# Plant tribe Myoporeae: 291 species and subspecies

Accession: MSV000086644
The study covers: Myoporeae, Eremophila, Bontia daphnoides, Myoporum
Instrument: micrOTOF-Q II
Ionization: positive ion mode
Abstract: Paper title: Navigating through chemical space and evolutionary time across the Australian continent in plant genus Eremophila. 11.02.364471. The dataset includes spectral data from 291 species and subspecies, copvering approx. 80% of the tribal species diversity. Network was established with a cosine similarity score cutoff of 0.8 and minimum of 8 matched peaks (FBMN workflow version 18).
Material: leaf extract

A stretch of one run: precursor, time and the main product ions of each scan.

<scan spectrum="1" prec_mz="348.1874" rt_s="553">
<masses>83.049 84.051 192.101 204.101 220.130 222.111 232.099 234.113 250.107 251.111</masses>
<heights>100 9 13 24 12 34 19 8 69 9</heights>
</scan>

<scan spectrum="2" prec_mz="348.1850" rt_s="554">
<masses>83.049 192.103 193.104 202.123 204.101 222.114 232.097 248.128 250.106 251.112</masses>
<heights>100 14 8 9 29 40 28 8 84 8</heights>
</scan>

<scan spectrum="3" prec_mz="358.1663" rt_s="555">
<masses>81.070 83.048 95.047 123.120 151.111 260.087 261.088 276.115 314.186 358.163</masses>
<heights>4 11 3 3 2 42 3 5 3 100</heights>
</scan>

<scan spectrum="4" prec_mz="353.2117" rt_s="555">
<masses>83.049 190.124 192.101 220.095 236.127 238.107 239.110</masses>
<heights>27 12 25 9 8 100 14</heights>
</scan>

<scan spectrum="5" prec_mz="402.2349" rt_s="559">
<masses>83.049 93.069 95.085 121.068 141.091 155.070 271.116 286.142 304.154 305.158</masses>
<heights>28 9 8 6 24 8 10 20 100 15</heights>
</scan>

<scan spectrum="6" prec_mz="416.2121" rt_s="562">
<masses>83.049 121.064 122.067 138.091 258.113 298.145 300.122 304.154 318.133 319.139</masses>
<heights>56 100 12 16 17 8 32 36 43 10</heights>
</scan>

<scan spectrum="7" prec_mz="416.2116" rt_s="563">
<masses>83.049 121.064 138.091 258.112 300.123 301.128 304.158 316.155 318.133 319.134</masses>
<heights>57 100 10 12 37 9 15 7 62 8</heights>
</scan>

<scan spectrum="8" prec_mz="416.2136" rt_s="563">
<masses>83.049 121.065 138.090 258.113 300.126 301.123 304.158 316.153 318.134 319.141</masses>
<heights>53 100 11 11 43 10 13 8 65 14</heights>
</scan>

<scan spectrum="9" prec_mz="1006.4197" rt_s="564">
<masses>325.095 438.195 518.247 536.265 537.262 762.260 860.343 861.341 862.346 908.323</masses>
<heights>9 20 11 46 28 15 100 67 17 7</heights>
</scan>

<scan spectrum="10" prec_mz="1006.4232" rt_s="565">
<masses>325.090 438.196 536.262 537.273 762.277 763.279 842.322 860.338 861.353 862.336</masses>
<heights>7 17 62 20 10 8 9 100 41 8</heights>
</scan>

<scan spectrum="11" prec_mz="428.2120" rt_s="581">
<masses>83.049 163.118 282.149 283.154 284.129 285.131 312.124 328.160 330.133 331.136</masses>
<heights>65 6 27 6 96 18 9 5 100 20</heights>
</scan>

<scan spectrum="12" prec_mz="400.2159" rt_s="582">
<masses>83.049 119.052 121.064 161.095 162.093 230.081 282.148 300.159 302.142 304.151</masses>
<heights>100 9 33 8 7 10 10 9 9 8</heights>
</scan>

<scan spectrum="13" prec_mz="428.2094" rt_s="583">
<masses>83.048 163.123 282.148 283.153 284.128 285.135 312.133 328.155 330.133 331.137</masses>
<heights>60 17 31 7 100 18 6 11 88 17</heights>
</scan>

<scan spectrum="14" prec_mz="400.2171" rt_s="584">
<masses>83.049 84.053 121.067 161.096 202.087 230.080 282.154 284.123 300.155 346.175</masses>
<heights>100 8 16 8 7 10 12 7 14 8</heights>
</scan>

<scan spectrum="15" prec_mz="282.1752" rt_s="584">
<masses>79.054 83.049 107.049 121.065 123.044 125.059 149.060 165.056 167.070 168.073</masses>
<heights>3 52 7 8 4 42 6 3 100 11</heights>
</scan>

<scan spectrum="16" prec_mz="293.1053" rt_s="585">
<masses>81.070 83.049 95.082 121.065 125.058 133.104 149.058 167.070 212.030 237.014</masses>
<heights>10 100 14 14 29 8 17 33 12 8</heights>
</scan>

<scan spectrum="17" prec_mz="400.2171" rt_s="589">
<masses>83.049 84.053 93.070 111.081 121.064 137.060 260.128 266.126 300.160 302.137</masses>
<heights>100 10 12 11 47 7 22 10 7 32</heights>
</scan>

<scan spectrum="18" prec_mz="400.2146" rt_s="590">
<masses>83.049 84.057 93.070 111.081 121.064 260.127 284.126 300.157 302.139 303.137</masses>
<heights>100 7 12 9 38 9 8 15 19 7</heights>
</scan>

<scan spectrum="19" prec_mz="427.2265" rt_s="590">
<masses>83.049 84.052 121.065 122.068 137.060 163.123 181.119 268.113 302.135 346.416</masses>
<heights>94 8 100 13 8 8 9 8 18 8</heights>
</scan>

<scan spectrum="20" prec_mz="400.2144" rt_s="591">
<masses>83.048 121.064 137.056 181.125 230.078 260.125 282.153 300.159 302.138 382.200</masses>
<heights>100 21 7 7 6 9 7 11 17 5</heights>
</scan>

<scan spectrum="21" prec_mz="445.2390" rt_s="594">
<masses>81.070 83.049 84.052 121.064 135.115 139.115 181.122 182.125 427.219</masses>
<heights>7 100 7 21 4 4 25 5 4</heights>
</scan>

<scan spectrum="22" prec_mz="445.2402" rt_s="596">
<masses>81.069 83.049 84.052 121.065 135.115 139.111 181.122 182.125</masses>
<heights>5 100 6 18 3 4 23 4</heights>
</scan>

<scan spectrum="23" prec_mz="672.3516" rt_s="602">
<masses>99.044 100.044 231.127 249.135 347.169 348.180 365.151 433.201 434.210 672.343</masses>
<heights>100 8 7 9 9 8 8 14 8 23</heights>
</scan>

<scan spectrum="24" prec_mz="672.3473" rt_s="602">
<masses>99.044 100.047 123.078 185.081 205.071 347.167 365.144 433.205 637.309 672.341</masses>
<heights>100 9 6 6 5 9 5 10 6 18</heights>
</scan>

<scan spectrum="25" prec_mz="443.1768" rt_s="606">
<masses>83.049 121.065 181.123 229.086 291.102 323.127 351.124 368.126 383.147 384.154</masses>
<heights>100 15 27 18 9 8 10 18 97 22</heights>
</scan>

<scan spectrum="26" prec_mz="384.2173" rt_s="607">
<masses>83.049 181.119 204.100 244.131 245.132 284.165 286.145 287.145 288.145 310.144</masses>
<heights>46 7 4 22 5 11 100 16 5 5</heights>
</scan>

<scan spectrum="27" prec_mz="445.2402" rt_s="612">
<masses>81.069 83.049 84.053 121.064 139.113 181.122 182.125 329.152 418.221</masses>
<heights>6 100 4 12 5 31 6 5 6</heights>
</scan>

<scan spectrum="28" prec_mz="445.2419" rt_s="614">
<masses>81.069 83.049 84.052 121.066 139.112 181.122 182.128 329.149 418.224</masses>
<heights>9 100 6 11 4 28 4 3 6</heights>
</scan>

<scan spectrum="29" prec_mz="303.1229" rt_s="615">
<masses>83.048 99.045 121.100 123.003 124.085 150.053 208.097 245.115 246.118 303.126</masses>
<heights>16 15 4 5 14 4 7 100 19 4</heights>
</scan>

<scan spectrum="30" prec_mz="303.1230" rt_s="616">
<masses>83.049 99.043 123.006 124.083 208.098 245.114 246.117</masses>
<heights>12 12 4 6 4 100 15</heights>
</scan>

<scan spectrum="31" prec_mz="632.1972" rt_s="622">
<masses>83.051 226.992 278.061 279.070 295.051 322.076 324.064 325.068 353.066 500.287</masses>
<heights>6 14 15 10 5 4 100 13 6 4</heights>
</scan>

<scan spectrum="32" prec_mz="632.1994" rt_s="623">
<masses>83.047 227.000 278.060 280.059 295.062 299.141 324.065 325.074 353.067 632.190</masses>
<heights>6 15 27 6 6 10 100 20 9 9</heights>
</scan>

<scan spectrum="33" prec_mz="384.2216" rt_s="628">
<masses>81.071 83.049 84.051 105.071 121.063 244.120 268.136 284.164 286.144 287.145</masses>
<heights>5 100 7 6 24 4 11 19 16 4</heights>
</scan>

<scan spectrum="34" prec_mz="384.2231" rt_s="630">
<masses>83.048 84.052 93.069 121.064 148.072 181.120 268.133 269.135 284.163 286.143</masses>
<heights>100 4 3 13 5 8 5 3 9 12</heights>
</scan>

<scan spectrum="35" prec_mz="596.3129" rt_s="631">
<masses>83.048 181.122 182.080 200.090 201.074 298.165 319.089 480.217 481.218 578.290</masses>
<heights>70 100 14 12 15 26 11 30 10 29</heights>
</scan>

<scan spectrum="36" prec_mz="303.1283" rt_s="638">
<masses>83.048 121.064 123.006 141.097 161.084 245.113 245.191 246.118 259.135 261.106</masses>
<heights>20 5 7 4 5 100 4 17 18 14</heights>
</scan>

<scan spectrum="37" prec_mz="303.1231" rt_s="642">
<masses>83.049 123.003 133.066 175.110 185.098 227.141 245.116 246.118 259.127 261.108</masses>
<heights>21 16 12 30 11 19 100 24 10 21</heights>
</scan>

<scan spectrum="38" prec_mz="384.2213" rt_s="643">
<masses>83.049 84.053 121.065 202.084 284.163 285.168 286.144 287.147 310.143 366.207</masses>
<heights>100 6 24 6 31 7 43 8 9 6</heights>
</scan>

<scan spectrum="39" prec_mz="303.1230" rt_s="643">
<masses>83.050 123.006 171.076 175.114 176.117 185.097 203.104 227.144 245.113 246.118</masses>
<heights>20 14 9 35 14 16 9 16 100 13</heights>
</scan>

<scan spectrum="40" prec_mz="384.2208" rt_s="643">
<masses>81.070 83.049 84.052 121.065 268.131 284.164 285.166 286.144 287.146 310.142</masses>
<heights>4 100 6 21 4 24 5 39 7 8</heights>
</scan>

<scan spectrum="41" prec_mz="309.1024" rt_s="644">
<masses>83.049 84.053 183.062 210.987 236.981 238.986 239.992 240.984 253.006 254.994</masses>
<heights>100 5 4 6 10 19 5 7 3 5</heights>
</scan>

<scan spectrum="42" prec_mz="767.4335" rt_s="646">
<masses>83.049 181.122 384.215 385.219</masses>
<heights>5 14 100 28</heights>
</scan>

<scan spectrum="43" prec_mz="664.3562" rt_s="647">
<masses>83.049 181.122 182.125 384.216 385.218 386.223</masses>
<heights>8 23 3 100 28 4</heights>
</scan>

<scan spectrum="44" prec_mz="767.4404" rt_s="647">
<masses>83.049 181.122 384.216 384.317 385.219 386.222</masses>
<heights>5 13 100 3 23 4</heights>
</scan>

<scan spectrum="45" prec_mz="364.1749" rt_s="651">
<masses>83.049 86.059 121.029 151.074 163.041 206.081 220.093 248.092 249.092 266.101</masses>
<heights>100 14 42 19 11 37 7 67 9 27</heights>
</scan>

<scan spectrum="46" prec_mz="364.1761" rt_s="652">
<masses>83.048 86.062 121.029 151.075 206.080 220.095 248.091 249.093 266.102 267.106</masses>
<heights>100 8 34 27 37 7 50 8 38 8</heights>
</scan>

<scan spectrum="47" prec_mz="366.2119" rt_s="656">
<masses>81.068 83.049 84.054 121.065 146.178 151.074 202.083 266.137 282.155 284.162</masses>
<heights>11 100 9 21 5 11 9 7 8 11</heights>
</scan>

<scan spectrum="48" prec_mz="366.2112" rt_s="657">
<masses>81.070 83.049 84.052 121.063 151.073 163.108 220.129 266.140 282.152 284.172</masses>
<heights>9 100 25 20 8 7 14 7 12 10</heights>
</scan>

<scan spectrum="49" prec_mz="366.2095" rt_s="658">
<masses>83.048 84.051 121.065 151.077 163.111 220.132 266.146 267.136 282.146 284.164</masses>
<heights>100 8 23 6 7 21 10 8 7 7</heights>
</scan>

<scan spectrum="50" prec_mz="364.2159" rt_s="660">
<masses>83.049 84.054 202.120 218.153 219.158 220.133 221.137 248.132 266.138 267.141</masses>
<heights>100 7 7 28 4 100 13 5 62 10</heights>
</scan>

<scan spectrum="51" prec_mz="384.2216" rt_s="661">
<masses>81.070 83.049 121.065 148.076 228.102 244.132 268.134 284.164 286.143 287.147</masses>
<heights>6 34 32 8 5 6 11 18 100 20</heights>
</scan>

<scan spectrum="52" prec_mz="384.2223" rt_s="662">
<masses>81.070 83.049 121.065 148.075 202.086 244.133 268.133 284.164 286.144 287.147</masses>
<heights>4 36 31 8 5 6 9 18 100 21</heights>
</scan>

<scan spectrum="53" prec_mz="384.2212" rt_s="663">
<masses>81.070 83.049 121.065 148.075 228.101 244.134 268.133 284.164 286.143 287.146</masses>
<heights>5 32 33 6 5 5 10 18 100 19</heights>
</scan>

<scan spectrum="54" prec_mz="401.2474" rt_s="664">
<masses>81.069 83.048 121.062 268.145 284.162 286.143 287.148 288.025 288.149 366.217</masses>
<heights>7 39 25 7 28 100 20 6 6 8</heights>
</scan>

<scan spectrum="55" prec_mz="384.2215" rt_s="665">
<masses>81.070 83.049 121.065 148.076 228.101 244.134 268.133 284.163 286.144 287.147</masses>
<heights>5 34 33 7 5 5 9 18 100 18</heights>
</scan>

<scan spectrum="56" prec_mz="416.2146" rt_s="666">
<masses>83.049 121.067 138.090 164.079 181.049 258.111 260.093 274.158 300.121 318.133</masses>
<heights>100 50 41 11 76 14 22 15 26 33</heights>
</scan>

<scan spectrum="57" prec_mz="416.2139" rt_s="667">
<masses>83.048 121.064 138.091 181.048 182.049 260.094 274.147 300.122 316.159 318.135</masses>
<heights>100 82 12 43 8 9 12 37 7 25</heights>
</scan>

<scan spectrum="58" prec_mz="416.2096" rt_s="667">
<masses>83.048 84.052 121.064 138.091 181.049 260.090 300.123 301.125 316.155 318.133</masses>
<heights>83 9 100 17 52 18 34 14 10 31</heights>
</scan>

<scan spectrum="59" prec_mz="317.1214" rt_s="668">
<masses>83.049 84.055 95.049 113.018 165.052 173.037 201.035 219.042 219.168 221.040</masses>
<heights>100 10 16 8 7 17 7 82 11 16</heights>
</scan>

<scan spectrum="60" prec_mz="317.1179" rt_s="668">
<masses>79.054 83.049 84.053 95.048 113.016 123.043 173.039 201.029 219.041 221.039</masses>
<heights>8 100 9 23 10 12 21 9 89 26</heights>
</scan>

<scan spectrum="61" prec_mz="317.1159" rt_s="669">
<masses>79.054 83.049 95.049 113.011 123.043 173.035 201.029 219.044 220.045 221.040</masses>
<heights>9 100 14 8 13 16 8 84 8 29</heights>
</scan>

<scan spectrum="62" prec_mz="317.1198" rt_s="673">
<masses>79.054 83.049 95.049 113.015 123.043 173.036 201.034 219.041 220.044 221.039</masses>
<heights>10 100 21 10 10 25 9 89 7 24</heights>
</scan>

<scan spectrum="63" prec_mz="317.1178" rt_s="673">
<masses>67.054 83.049 95.049 113.015 123.043 141.010 173.035 201.030 219.042 221.038</masses>
<heights>14 100 28 16 16 11 24 12 82 27</heights>
</scan>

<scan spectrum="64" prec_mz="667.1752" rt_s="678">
<masses>83.048 207.064 285.076 286.081 290.077 291.087 347.081 365.086 383.094 384.102</masses>
<heights>13 27 71 13 100 28 18 44 76 22</heights>
</scan>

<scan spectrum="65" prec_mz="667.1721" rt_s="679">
<masses>179.100 181.119 285.075 286.073 290.076 290.162 291.094 365.086 383.096 384.100</masses>
<heights>7 7 47 9 100 11 14 29 71 16</heights>
</scan>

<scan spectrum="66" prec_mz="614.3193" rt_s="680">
<masses>83.049 84.051 181.085 181.124 201.075 299.149 381.153 383.133 463.196 481.207</masses>
<heights>100 24 21 94 34 26 19 35 64 38</heights>
</scan>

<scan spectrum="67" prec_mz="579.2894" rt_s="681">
<masses>83.049 84.052 181.088 181.122 182.122 183.065 211.063 365.125 383.135 463.198</masses>
<heights>100 7 12 51 8 11 8 13 11 10</heights>
</scan>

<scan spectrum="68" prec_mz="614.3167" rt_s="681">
<masses>83.049 181.122 201.075 253.140 281.145 299.146 383.131 463.197 481.203 482.214</masses>
<heights>100 85 39 12 12 37 43 62 34 12</heights>
</scan>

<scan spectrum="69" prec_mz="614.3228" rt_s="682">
<masses>83.049 181.087 181.121 201.076 281.135 299.149 365.117 383.133 463.191 481.207</masses>
<heights>100 18 92 33 14 33 15 38 64 34</heights>
</scan>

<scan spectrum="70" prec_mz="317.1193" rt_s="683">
<masses>79.054 83.049 84.052 95.049 123.044 173.036 175.032 201.032 219.041 221.039</masses>
<heights>9 100 9 17 10 56 16 13 63 15</heights>
</scan>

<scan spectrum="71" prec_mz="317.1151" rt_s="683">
<masses>83.049 84.053 95.049 113.015 123.043 173.036 175.033 201.030 219.041 221.039</masses>
<heights>100 7 19 9 10 54 11 14 50 16</heights>
</scan>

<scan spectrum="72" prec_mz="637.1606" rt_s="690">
<masses>83.048 177.055 260.068 260.182 261.072 285.075 286.087 335.080 353.086 354.091</masses>
<heights>20 22 100 14 23 82 11 25 85 10</heights>
</scan>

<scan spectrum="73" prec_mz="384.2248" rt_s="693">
<masses>81.068 83.049 84.053 97.079 121.068 139.108 181.120 204.105 286.143 287.146</masses>
<heights>9 100 5 3 8 5 18 7 24 4</heights>
</scan>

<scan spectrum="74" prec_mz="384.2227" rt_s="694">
<masses>81.071 83.049 84.052 121.064 181.122 182.138 185.907 204.103 286.143 287.143</masses>
<heights>5 100 7 12 14 5 6 7 24 6</heights>
</scan>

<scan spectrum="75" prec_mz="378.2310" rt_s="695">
<masses>83.049 84.053 232.170 234.148 235.162 258.146 280.153 281.163 314.212 332.221</masses>
<heights>100 6 34 33 5 11 27 5 7 6</heights>
</scan>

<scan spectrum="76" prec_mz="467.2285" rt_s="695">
<masses>83.049 181.122 242.120 322.176 340.187 341.192 369.141 385.176 423.231 439.215</masses>
<heights>100 27 22 15 27 11 11 9 10 10</heights>
</scan>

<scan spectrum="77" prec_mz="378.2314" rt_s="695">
<masses>83.049 84.052 232.170 234.148 235.158 258.149 278.173 280.154 281.157 314.212</masses>
<heights>100 7 39 42 6 9 7 22 6 7</heights>
</scan>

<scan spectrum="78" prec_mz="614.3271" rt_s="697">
<masses>83.049 181.123 183.069 201.073 281.133 299.146 383.131 463.199 464.194 481.202</masses>
<heights>87 100 19 60 27 42 36 51 16 46</heights>
</scan>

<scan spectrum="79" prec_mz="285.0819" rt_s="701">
<masses>70.077 83.047 115.006 117.072 141.099 173.127 189.060 242.057 270.052 271.053</masses>
<heights>18 30 18 18 20 17 15 56 100 20</heights>
</scan>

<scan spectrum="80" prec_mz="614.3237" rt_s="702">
<masses>83.049 181.089 181.122 201.077 281.137 283.115 299.147 383.131 463.199 481.208</masses>
<heights>100 13 75 31 16 17 45 32 44 36</heights>
</scan>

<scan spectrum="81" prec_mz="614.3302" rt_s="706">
<masses>83.049 181.122 201.075 281.138 299.147 383.132 463.194 464.192 481.205 482.214</masses>
<heights>100 70 40 15 28 35 58 17 34 14</heights>
</scan>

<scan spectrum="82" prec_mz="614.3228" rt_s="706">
<masses>83.049 181.121 183.066 201.078 281.139 299.147 383.134 463.196 464.201 481.205</masses>
<heights>100 94 20 34 25 45 32 73 19 52</heights>
</scan>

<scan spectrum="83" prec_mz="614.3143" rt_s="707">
<masses>83.049 181.122 182.127 201.075 281.138 299.148 383.136 463.191 464.197 481.207</masses>
<heights>100 85 15 37 21 35 30 73 14 36</heights>
</scan>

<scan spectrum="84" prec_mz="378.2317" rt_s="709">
<masses>83.049 84.052 232.169 234.147 235.154 258.152 278.169 280.154 281.156 332.217</masses>
<heights>100 8 25 31 6 10 6 25 5 6</heights>
</scan>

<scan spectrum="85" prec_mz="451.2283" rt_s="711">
<masses>83.049 130.066 188.069 209.081 305.163 307.144 308.147 351.170 353.148 354.151</masses>
<heights>58 36 25 10 34 100 22 12 95 24</heights>
</scan>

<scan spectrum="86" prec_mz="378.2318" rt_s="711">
<masses>81.069 83.049 84.052 232.170 234.149 235.152 258.148 280.155 281.154 332.224</masses>
<heights>5 100 6 15 26 4 4 18 4 9</heights>
</scan>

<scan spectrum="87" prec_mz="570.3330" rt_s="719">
<masses>83.048 84.053 135.119 137.094 181.123 201.078 237.148 238.152 281.137 419.201</masses>
<heights>100 8 14 29 30 7 75 15 10 11</heights>
</scan>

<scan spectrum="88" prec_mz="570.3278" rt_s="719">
<masses>83.048 84.054 135.117 137.096 181.122 201.080 219.137 237.148 238.148 419.198</masses>
<heights>100 10 11 29 30 8 9 67 8 13</heights>
</scan>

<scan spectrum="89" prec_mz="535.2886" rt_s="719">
<masses>83.049 84.054 104.106 135.115 137.096 165.051 181.121 184.073 359.157 518.325</masses>
<heights>100 8 12 8 5 5 14 34 7 17</heights>
</scan>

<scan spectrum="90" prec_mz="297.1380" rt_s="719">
<masses>83.049 95.013 95.049 97.025 145.062 147.082 151.079 155.072 173.061 183.067</masses>
<heights>100 98 9 10 9 15 9 9 16 15</heights>
</scan>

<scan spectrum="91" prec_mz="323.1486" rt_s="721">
<masses>81.067 83.049 109.063 123.043 124.044 137.060 144.088 165.058 183.065 225.082</masses>
<heights>7 100 8 100 10 9 6 8 16 22</heights>
</scan>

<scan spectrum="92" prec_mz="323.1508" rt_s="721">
<masses>83.049 84.051 123.044 133.097 137.100 138.064 163.075 165.053 183.067 225.076</masses>
<heights>100 9 77 6 6 7 6 16 7 18</heights>
</scan>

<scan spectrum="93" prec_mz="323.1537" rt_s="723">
<masses>83.049 84.052 105.035 121.061 123.044 124.048 137.060 165.051 183.066 225.078</masses>
<heights>100 5 4 5 89 8 9 8 12 18</heights>
</scan>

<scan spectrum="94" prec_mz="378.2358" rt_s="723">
<masses>83.048 83.101 148.074 216.130 232.170 234.149 235.148 262.144 280.154 281.156</masses>
<heights>51 4 5 5 30 100 17 7 58 9</heights>
</scan>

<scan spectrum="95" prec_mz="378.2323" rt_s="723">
<masses>83.049 84.052 166.086 232.170 233.173 234.149 235.153 262.146 280.154 281.161</masses>
<heights>41 5 4 34 5 100 13 6 53 10</heights>
</scan>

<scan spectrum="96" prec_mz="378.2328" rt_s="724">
<masses>83.049 232.170 233.168 234.148 235.152 258.149 262.143 278.177 280.156 281.156</masses>
<heights>43 33 5 100 19 4 5 4 58 12</heights>
</scan>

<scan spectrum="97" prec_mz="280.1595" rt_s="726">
<masses>69.070 79.056 83.010 83.050 84.053 151.074 178.085 183.065 234.146 235.152</masses>
<heights>6 6 5 100 7 6 6 10 11 5</heights>
</scan>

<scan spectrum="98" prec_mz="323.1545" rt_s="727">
<masses>83.049 84.052 105.033 123.044 137.058 165.055 183.067 225.075</masses>
<heights>100 6 6 39 4 8 9 11</heights>
</scan>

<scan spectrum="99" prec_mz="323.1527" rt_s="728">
<masses>83.049 84.053 105.033 123.044 137.059 165.055 183.064 225.077</masses>
<heights>100 7 5 45 4 11 9 11</heights>
</scan>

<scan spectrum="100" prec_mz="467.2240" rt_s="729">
<masses>83.049 135.117 181.124 264.158 269.090 288.154 341.150 369.143 370.143 439.220</masses>
<heights>100 9 24 5 7 6 29 21 7 7</heights>
</scan>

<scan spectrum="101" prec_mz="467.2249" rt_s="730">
<masses>83.049 135.114 181.122 182.122 264.159 323.144 341.149 342.153 369.146 370.172</masses>
<heights>100 7 28 6 11 8 33 7 19 6</heights>
</scan>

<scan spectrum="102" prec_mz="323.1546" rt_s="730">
<masses>83.049 84.053 95.050 105.036 123.044 124.048 137.060 165.055 183.065 225.076</masses>
<heights>100 6 4 5 77 4 6 14 11 18</heights>
</scan>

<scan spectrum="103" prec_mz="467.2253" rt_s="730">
<masses>83.049 172.074 181.123 264.171 269.097 341.148 342.154 369.140 439.223 467.220</masses>
<heights>100 6 18 6 7 30 5 24 6 8</heights>
</scan>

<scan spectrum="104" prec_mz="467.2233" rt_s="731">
<masses>83.049 84.052 181.121 269.089 287.095 341.148 342.146 369.146 370.150 439.218</masses>
<heights>100 7 23 8 7 40 8 24 8 9</heights>
</scan>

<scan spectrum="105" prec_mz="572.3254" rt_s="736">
<masses>83.049 181.123 181.174 182.124 183.064 288.163 454.253 456.232 474.242 554.309</masses>
<heights>98 100 8 12 12 8 7 16 8 16</heights>
</scan>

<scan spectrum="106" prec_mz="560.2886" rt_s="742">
<masses>83.049 84.053 151.076 181.121 183.066 263.128 345.136 365.123 427.176 445.186</masses>
<heights>100 8 13 19 9 9 7 7 5 17</heights>
</scan>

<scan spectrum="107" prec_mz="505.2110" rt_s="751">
<masses>83.049 84.054 105.032 165.053 181.121 183.065 184.065 207.064 225.077 245.112</masses>
<heights>100 10 11 18 14 83 8 8 10 7</heights>
</scan>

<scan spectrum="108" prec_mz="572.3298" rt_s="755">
<masses>81.070 83.049 84.051 181.123 182.124 376.177 438.226 456.240 474.248 536.289</masses>
<heights>8 100 9 90 11 8 11 12 31 11</heights>
</scan>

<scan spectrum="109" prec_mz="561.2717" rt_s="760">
<masses>83.049 84.054 151.077 181.121 183.068 247.131 263.126 264.131 265.144 561.276</masses>
<heights>100 5 6 17 6 6 22 6 8 4</heights>
</scan>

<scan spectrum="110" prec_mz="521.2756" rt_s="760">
<masses>83.049 97.030 151.076 155.068 181.124 183.065 184.076 223.129 325.126 423.196</masses>
<heights>100 5 5 4 12 11 4 6 5 5</heights>
</scan>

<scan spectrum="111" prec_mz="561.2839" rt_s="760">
<masses>83.049 84.052 151.077 181.121 183.067 245.118 247.132 263.127 265.141 365.117</masses>
<heights>100 9 6 20 6 6 9 29 5 4</heights>
</scan>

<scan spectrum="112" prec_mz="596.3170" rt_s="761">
<masses>83.049 181.086 181.122 183.063 201.077 263.129 264.129 281.137 299.150 399.128</masses>
<heights>100 12 26 12 21 90 27 26 17 10</heights>
</scan>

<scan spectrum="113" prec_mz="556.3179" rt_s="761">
<masses>83.049 151.073 163.076 181.125 183.066 201.076 223.130 325.126 423.200 521.265</masses>
<heights>100 10 7 14 7 6 17 14 20 5</heights>
</scan>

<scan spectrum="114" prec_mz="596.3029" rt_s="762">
<masses>83.049 84.052 181.091 181.121 201.074 263.128 264.127 281.138 299.148 399.127</masses>
<heights>98 10 11 42 25 100 16 28 19 11</heights>
</scan>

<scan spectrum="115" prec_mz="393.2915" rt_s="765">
<masses>83.047 113.062 350.340 376.259 376.423 377.258 378.270</masses>
<heights>11 6 3 100 3 23 4</heights>
</scan>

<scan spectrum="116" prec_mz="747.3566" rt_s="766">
<masses>83.051 181.122 182.123 448.195 549.218 729.334 730.328 730.384 731.340 732.350</masses>
<heights>24 100 8 10 12 81 42 28 8 7</heights>
</scan>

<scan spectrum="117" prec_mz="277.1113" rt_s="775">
<masses>83.049 91.055 95.012 121.065 122.069 123.079 129.066 133.062 147.079 178.995</masses>
<heights>50 10 100 38 16 23 12 11 30 9</heights>
</scan>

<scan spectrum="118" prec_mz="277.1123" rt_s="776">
<masses>83.048 91.054 95.012 96.016 121.063 121.097 123.080 147.082 168.979 176.998</masses>
<heights>74 11 100 12 26 11 38 29 19 11</heights>
</scan>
